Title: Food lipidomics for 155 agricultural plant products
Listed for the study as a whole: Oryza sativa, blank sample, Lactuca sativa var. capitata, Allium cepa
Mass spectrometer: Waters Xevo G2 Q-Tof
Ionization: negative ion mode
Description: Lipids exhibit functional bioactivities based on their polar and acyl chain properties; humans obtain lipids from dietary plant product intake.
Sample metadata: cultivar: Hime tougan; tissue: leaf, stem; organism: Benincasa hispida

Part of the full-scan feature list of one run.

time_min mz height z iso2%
6.83 1467.921 4.1e2 - -
6.84 1421.961 3.5e2 - -
6.84 692.441 2.2e2 - -
6.84 1096.785 3.1e2 - -
6.84 801.707 2.3e2 - -
6.85 670.458 4.5e2 - -
6.85 515.464 3.4e2 - -
6.86 642.326 3.2e2 - -
6.86 1035.803 2.8e2 - -
6.87 868.608 5.2e2 - -
6.87 871.622 2.8e2 - -
6.87 627.420 2.6e2 - -
6.87 938.530 2.3e2 - -
6.87 134.033 2.3e2 - -
6.88 1467.939 7.1e2 - -
6.88 199.800 6.5e2 - -
6.88 640.335 3.1e2 - -
6.88 694.459 2.4e2 - -
6.88 881.684 2.3e2 - -
6.90 1443.942 6.7e2 - -
6.90 960.977 4.2e2 - -
6.90 123.059 2.8e2 - -
6.91 764.611 2.3e2 - -
6.92 551.547 3.4e2 - -
6.92 124.049 2.3e2 - -
6.93 219.848 3.4e2 - -
6.93 865.637 2.8e2 - -
6.93 159.979 2.7e2 - -
6.93 865.624 4.8e2 - -
6.93 1444.926 4.4e2 - -
6.93 845.709 4.0e2 - -
6.93 694.464 3.1e2 - -
6.93 871.632 2.4e2 - -
6.93 1421.969 2.4e2 - -
6.93 938.542 4.9e2 - -
6.93 846.706 3.7e2 - -
6.94 137.034 2.5e2 - -
6.94 1441.929 3.9e2 - -
6.94 481.499 3.3e2 - -
6.94 146.964 2.1e2 - -
